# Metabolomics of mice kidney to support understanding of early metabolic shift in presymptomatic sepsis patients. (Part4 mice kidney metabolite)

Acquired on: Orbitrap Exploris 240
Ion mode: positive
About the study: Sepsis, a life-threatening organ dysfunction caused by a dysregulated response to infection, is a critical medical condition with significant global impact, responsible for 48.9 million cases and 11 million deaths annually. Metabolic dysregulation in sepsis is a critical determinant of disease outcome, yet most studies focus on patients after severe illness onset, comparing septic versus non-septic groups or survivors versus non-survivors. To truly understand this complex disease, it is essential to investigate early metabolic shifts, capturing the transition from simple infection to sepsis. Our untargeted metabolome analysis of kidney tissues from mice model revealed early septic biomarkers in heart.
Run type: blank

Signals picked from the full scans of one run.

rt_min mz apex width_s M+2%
4.72 129.052 3.4e4 17 -
4.72 282.170 3.2e4 12 -
4.73 123.092 1.1e5 26 -
4.73 185.165 3.6e4 5 -
4.73 163.061 3.4e4 10 -
4.74 263.110 3.0e4 13 -
4.76 158.154 1.5e5 14 -
4.76 135.044 6.6e4 7 -
4.76 121.040 4.8e4 15 -
4.76 264.123 3.0e4 12 -
4.77 139.050 9.0e4 19 -
4.77 172.170 7.2e4 9 -
4.83 236.128 3.2e5 12 -
4.84 177.076 8.1e4 19 -
4.84 192.087 3.5e4 9 -
4.85 89.964 3.3e5 46 -
4.87 163.123 3.2e4 12 -
4.90 217.068 1.4e5 17 -
4.91 117.055 1.2e5 23 -
4.91 218.139 2.6e4 10 -
4.93 160.108 3.4e4 20 -
4.95 238.144 2.9e5 15 -
4.95 178.123 1.2e5 11 -
4.95 157.047 3.5e4 19 -
4.95 98.060 3.3e4 49 -
4.95 181.107 3.2e4 17 -
4.95 135.102 3.0e4 4 -
4.97 168.102 3.7e4 13 -
5.01 122.974 3.5e4 66 -
5.02 156.138 3.0e4 20 -
5.04 282.170 5.6e4 7 -
5.05 199.128 5.7e4 3 -
5.05 281.912 4.2e4 54 -
5.06 517.778 3.5e4 36 -
5.07 182.058 2.8e4 3 -
5.12 160.990 2.8e4 5 -
5.13 149.961 8.4e4 130 -
5.13 114.055 5.0e4 90 -
5.16 168.123 7.3e4 11 -
5.16 210.076 5.1e4 9 -
5.16 217.106 3.2e4 4 -
5.19 236.128 2.9e5 9 -
5.19 187.155 5.2e4 6 -
5.19 431.778 2.9e4 36 -
5.20 99.044 1.1e5 23 -
5.23 173.078 1.0e5 11 -
5.23 113.071 3.4e4 90 -
5.24 89.060 4.2e5 11 -
5.24 133.086 8.9e4 13 -
5.24 254.160 3.4e4 9 -
5.24 111.055 3.2e4 76 -
5.25 287.149 4.7e4 244 -
5.26 264.159 5.5e4 4 -
5.26 127.015 3.8e4 7 -
5.26 277.201 2.9e4 152 -
5.27 165.031 2.5e5 8 -
5.27 124.087 5.9e4 4 -
5.27 110.071 4.4e4 4 -
5.27 129.055 2.8e4 28 -
5.29 283.112 1.9e5 4 -
5.29 149.081 8.6e4 34 -
5.29 88.968 8.2e4 66 -
5.29 261.073 4.2e4 7 -
5.29 270.116 2.7e4 3 -
5.29 142.086 2.7e4 51 -
5.30 152.057 1.1e5 6 -
5.30 131.070 1.1e5 25 -
5.30 240.144 8.9e4 22 -
5.30 184.060 3.2e4 14 -
5.32 211.108 2.7e4 9 -
5.33 122.096 8.8e4 8 -
5.33 115.075 4.5e4 32 -
5.37 183.101 3.1e4 84 -
5.37 106.086 2.7e4 85 -
5.37 378.813 2.6e4 35 -
5.38 250.144 2.9e5 7 -
5.38 115.037 5.9e4 48 -
5.38 141.000 4.3e4 87 -
5.38 116.107 3.1e4 43 -
5.40 276.108 1.5e5 10 -
5.40 141.102 6.1e4 14 -
5.41 101.060 6.2e4 41 -
5.41 132.138 4.9e4 12 -
5.41 71.049 3.4e4 30 -
5.42 268.104 4.1e5 6 -
5.42 138.128 4.3e4 15 -
5.42 247.115 4.0e4 6 -
5.42 216.085 3.7e4 85 -
5.42 186.076 3.1e4 14 -
5.42 175.096 3.0e4 69 -
5.42 308.936 2.8e4 44 -
5.43 154.123 4.8e4 20 -
5.44 314.850 5.8e4 65 -
5.44 278.889 4.7e4 43 -
5.44 181.987 3.9e4 43 -
5.44 88.112 2.8e4 18 -
5.46 233.175 4.7e4 87 -
5.46 85.065 2.9e4 18 -
5.47 248.901 4.5e4 74 -
5.47 282.170 3.8e4 4 -
5.47 148.973 3.3e4 42 -
5.47 73.028 3.1e4 244 -
5.47 460.780 2.6e4 46 -
5.48 252.109 3.3e5 5 -
5.49 239.149 2.4e5 4 -
5.49 256.175 1.6e5 2 -
5.49 114.066 1.4e5 60 -
5.49 136.989 3.9e4 31 -
5.51 604.278 2.8e5 3 -
5.51 674.238 1.7e5 3 -
5.51 821.347 1.7e5 3 -
5.51 807.371 1.7e5 3 -
5.51 686.832 1.6e5 3 -
5.51 258.089 1.6e5 4 -
5.51 768.416 1.2e5 3 -
5.51 437.162 1.1e5 3 -
5.51 159.013 1.0e5 115 -
5.51 391.013 7.9e4 4 -
5.51 684.339 7.9e4 3 -
5.51 104.071 6.5e4 6 -
5.51 696.220 6.4e4 3 -
5.51 269.248 5.8e4 180 -
5.51 75.969 5.5e4 8 -
5.51 264.032 3.8e4 5 -
5.52 628.233 4.8e5 3 -
5.52 801.361 4.8e5 3 38
5.52 175.134 4.4e5 2 -
5.52 138.093 4.4e5 3 -
5.52 687.334 4.4e5 3 -
5.52 793.375 4.1e5 3 -
5.52 679.851 4.0e5 3 -
5.52 973.483 3.9e5 3 -
5.52 804.366 3.9e5 3 -
5.52 600.771 3.7e5 3 -
5.52 623.256 3.6e5 3 -
5.52 611.263 3.4e5 3 -
5.52 479.763 3.3e5 3 -
5.52 595.288 3.3e5 3 -
5.52 109.092 3.2e5 3 -
5.52 811.851 2.9e5 3 -
5.52 129.128 2.8e5 3 -
5.52 792.873 2.5e5 3 -
5.52 698.325 2.4e5 3 -
5.52 679.348 2.4e5 3 -
5.52 136.080 2.3e5 3 -
5.52 745.429 2.1e5 3 -
5.52 218.100 2.0e5 3 -
5.52 446.182 2.0e5 3 -
5.52 423.167 1.9e5 3 -
5.52 822.342 1.9e5 3 -
5.52 479.261 1.9e5 3 -
5.52 490.754 1.6e5 3 -
5.52 615.269 1.6e5 3 -
5.52 785.390 1.6e5 3 -
5.52 795.378 1.5e5 3 -
5.52 291.064 1.4e5 4 -
5.52 155.097 1.4e5 3 -
5.52 156.126 1.4e5 3 -
5.52 110.098 1.4e5 5 -
5.52 447.189 1.3e5 3 -
5.52 593.289 1.3e5 3 -
5.52 385.213 1.3e5 3 -
5.52 130.138 1.3e5 3 -
5.52 618.278 1.3e5 3 -
5.52 709.316 1.3e5 3 -
5.52 212.092 1.2e5 3 -
5.52 697.823 1.2e5 3 -
5.52 585.801 1.2e5 3 -
5.52 810.852 1.2e5 3 -
5.52 315.065 1.1e5 3 -
5.52 108.086 1.1e5 3 -
5.52 690.843 9.9e4 3 -
5.52 183.058 9.3e4 3 -
5.52 614.766 9.0e4 3 -
5.52 708.814 8.4e4 3 -
5.52 112.081 8.2e4 3 -
5.52 419.316 8.1e4 342 -
5.52 868.340 8.0e4 3 -
5.52 82.071 7.6e4 3 -
5.52 81.064 6.7e4 3 -
5.52 537.130 6.5e4 3 -
5.52 405.005 6.4e4 4 -
5.52 305.080 5.8e4 3 -
5.52 294.920 5.3e4 19 -
5.52 103.979 4.7e4 119 -
5.52 131.950 4.2e4 8 -
5.53 195.112 3.5e5 3 -
5.53 172.124 2.4e5 3 -
5.53 273.055 1.2e5 3 -
5.53 622.256 8.6e4 3 -
5.53 391.997 7.5e4 5 -
5.53 278.057 6.7e4 3 -
5.53 418.188 5.5e4 3 -
5.53 145.967 3.3e4 87 -
5.53 160.097 3.0e4 20 -
5.55 100.076 1.9e5 114 -
5.55 296.043 1.0e5 5 -
5.55 533.191 9.3e4 4 -
5.55 441.973 5.3e4 5 -
5.55 406.012 5.2e4 5 -
5.56 265.080 1.2e5 3 -
5.57 209.102 2.4e5 4 -
5.57 231.084 8.7e4 3 -
5.57 163.096 7.8e4 4 -
5.57 127.050 6.1e4 9 -
5.57 191.091 4.9e4 3 -
5.58 208.133 2.8e5 5 -
5.58 247.115 6.9e4 3 -
5.60 357.145 9.5e4 3 -
5.60 314.314 2.7e4 48 -
5.61 222.149 2.3e5 4 -
5.61 100.112 1.1e5 105 -
5.61 241.155 5.4e4 6 -
5.63 238.144 4.3e4 81 -
5.64 264.159 1.2e5 4 -
5.64 145.134 4.3e4 92 -
5.65 136.112 7.9e4 9 -
5.65 128.143 4.7e4 7 -
5.65 330.170 2.7e4 5 -
5.66 89.060 4.3e5 3 -
5.66 114.066 1.3e5 14 -
5.66 302.196 1.3e5 3 -
5.66 318.792 3.6e4 69 -
5.68 217.105 1.9e5 4 -
5.68 282.114 6.3e4 50 -
5.68 363.790 4.0e4 49 -
5.68 81.954 3.0e4 36 -
5.69 177.112 2.2e5 4 -
5.69 212.149 5.4e4 4 -
5.71 318.191 8.9e4 3 -
5.71 224.123 5.4e4 19 -
5.71 431.819 3.5e4 27 -
5.74 250.144 7.7e4 10 -
5.74 233.102 2.7e4 10 -
5.75 484.828 4.5e4 37 -
5.76 300.202 3.0e5 4 -
5.76 283.175 1.7e5 4 -
5.76 263.889 1.3e5 103 -
5.76 179.091 4.8e4 6 -
5.77 664.786 2.2e5 6 -
5.77 220.133 5.4e4 11 -
5.77 73.028 4.6e4 89 -
5.77 83.049 2.8e4 60 -
5.78 485.811 4.0e4 59 -
5.80 269.159 4.4e5 5 -
5.80 137.970 5.4e4 36 -
5.80 286.186 3.8e4 4 -
5.80 265.889 3.1e4 71 -
5.81 291.142 4.1e4 4 -
5.81 173.165 3.6e4 4 -
5.83 206.139 1.8e5 5 -
5.83 114.066 1.3e5 4 -
5.83 91.039 4.8e4 4 -
5.85 165.112 6.7e4 6 -
5.85 228.121 4.5e4 4 -
5.86 181.072 3.7e4 5 -
5.88 252.109 1.6e5 4 -
5.88 149.081 4.0e4 72 -
5.89 312.181 4.2e4 3 -
5.90 291.142 3.8e4 3 -
5.92 269.160 3.4e5 4 -
5.92 270.155 1.4e5 4 -
5.92 235.118 4.5e4 6 -
5.92 207.123 4.2e4 3 -
5.93 258.170 2.0e5 4 -
5.93 295.891 3.0e4 42 -
5.94 159.102 3.3e5 4 -
5.94 71.049 6.9e4 5 -
5.95 95.060 8.3e4 6 -
5.96 344.228 3.3e5 3 -
5.96 327.202 5.7e4 4 -
5.96 517.778 4.0e4 79 -
5.96 181.987 3.9e4 81 -
5.96 467.801 3.2e4 38 -
5.96 470.812 3.0e4 37 -
5.98 199.108 5.0e4 4 -
5.99 183.149 1.7e5 3 -
5.99 165.112 1.3e5 4 -
5.99 103.075 6.6e4 5 -
5.99 79.956 4.6e4 38 -
5.99 262.878 2.7e4 64 -
6.00 256.175 4.6e5 4 -
6.00 133.086 3.6e5 4 -
6.00 177.112 1.3e5 4 -
6.00 261.131 9.9e4 2 -
6.00 281.912 4.9e4 93 -
6.00 381.801 3.0e4 61 -
6.01 186.112 7.7e4 5 -
6.01 195.113 4.5e4 4 -
6.01 197.128 3.1e4 4 -
6.04 269.197 5.2e4 3 -
6.04 238.099 5.1e4 340 -
6.04 171.169 2.9e4 48 -
6.05 313.186 3.8e5 5 -
6.05 208.133 1.5e5 7 -
6.05 330.212 1.4e5 5 -
6.05 164.093 3.3e4 6 -
6.06 122.974 3.9e4 60 -
6.06 149.972 3.6e4 129 -
6.07 347.145 1.2e5 3 -
6.07 168.138 6.5e4 10 -
6.08 677.335 2.8e4 53 -
6.09 328.160 1.3e5 3 -
6.11 388.254 2.7e5 3 -
6.11 117.091 1.9e5 8 -
6.11 152.128 7.2e4 7 -
6.11 422.804 2.9e4 59 -
6.11 376.820 2.8e4 45 -
6.12 135.102 2.7e5 8 -
6.12 157.083 2.2e5 8 -
6.12 223.117 2.1e5 74 -
6.12 203.091 8.5e4 3 -
6.12 219.123 5.3e4 7 -
6.12 240.144 4.5e4 4 -
6.13 113.096 3.7e5 5 -
6.13 222.149 3.5e5 3 -
6.13 158.118 3.0e5 6 -
6.13 95.085 1.7e5 6 -
6.13 115.075 1.7e5 4 -
6.13 177.112 1.5e5 4 -
6.13 203.139 1.4e5 5 -
6.13 241.095 9.7e4 6 -
6.13 125.107 5.0e4 8 -
6.13 161.117 4.2e4 4 -
6.14 313.186 3.0e5 3 -
6.14 184.097 2.6e4 32 -
6.15 314.181 4.6e5 3 -
6.15 297.154 3.4e5 3 -
6.15 282.170 2.3e5 3 -
6.15 464.723 5.1e4 93 -
6.15 233.102 4.5e4 4 -
6.15 227.089 4.4e4 9 -
6.15 119.070 3.3e4 14 -
6.15 124.039 3.2e4 77 -
6.15 185.080 3.2e4 10 -
6.15 259.115 2.8e4 6 -
6.16 179.128 1.4e5 4 -
6.16 184.144 1.0e5 6 -
6.16 201.110 4.6e4 3 -
6.16 370.295 3.3e4 53 -
6.18 156.180 8.2e4 3 -
6.18 139.123 3.5e4 8 -
6.18 130.032 2.8e4 59 -
6.18 153.091 2.8e4 33 -
6.18 243.064 2.8e4 4 -
6.18 112.076 2.7e4 55 -
6.19 209.138 3.9e5 4 -
6.19 177.076 8.4e4 5 -
6.19 96.159 4.5e4 4 -
6.19 215.032 4.3e4 5 -
6.20 111.044 3.8e4 15 -
6.21 171.115 2.5e5 3 -
6.21 305.157 7.5e4 3 -
6.21 127.125 6.6e4 3 -
6.21 160.133 5.6e4 4 -
6.21 67.054 4.2e4 13 -
6.21 129.055 3.5e4 47 -
6.22 374.239 2.6e5 4 -
6.22 357.212 1.7e5 4 -
6.22 137.060 2.6e4 4 -
6.23 432.281 1.8e5 3 -
6.23 264.159 3.7e4 6 -
6.23 237.133 2.7e4 14 -
6.25 273.095 3.6e4 11 -
6.26 372.187 3.1e5 3 -
6.26 170.118 1.2e5 4 -
6.26 110.060 3.0e4 48 -
6.27 187.144 1.6e5 4 -
6.27 233.102 3.7e4 4 -
6.27 220.170 3.2e4 4 -
6.27 143.064 2.8e4 21 -
6.28 209.138 3.0e5 3 -
6.28 157.086 6.3e4 10 -
6.28 232.170 2.8e4 8 -
6.30 122.096 1.8e5 4 -
6.30 330.212 1.8e5 4 -
6.30 341.181 1.4e5 4 -
6.30 191.017 5.2e4 4 -
6.30 263.149 5.1e4 4 -
6.30 183.050 4.7e4 4 -
6.30 197.066 4.2e4 6 -
6.30 162.128 3.3e4 34 -
6.30 94.065 3.0e4 30 -
6.32 227.175 3.3e5 5 -
6.32 231.170 7.3e4 3 -
6.33 169.086 2.8e5 4 -
6.33 199.144 1.6e5 3 -
6.33 204.123 1.2e5 3 -
6.33 266.148 1.1e5 3 -
6.33 187.097 1.1e5 5 -
6.33 476.307 1.1e5 3 -
6.33 267.144 8.9e4 3 -
6.33 244.166 5.1e4 3 -
6.33 236.164 3.3e4 3 -
6.34 183.102 3.6e5 5 -
6.34 152.020 1.0e5 4 -
6.34 284.170 9.3e4 3 -
6.34 328.616 4.5e4 3 -
6.35 239.137 3.0e5 3 -
6.35 418.265 2.5e5 4 -
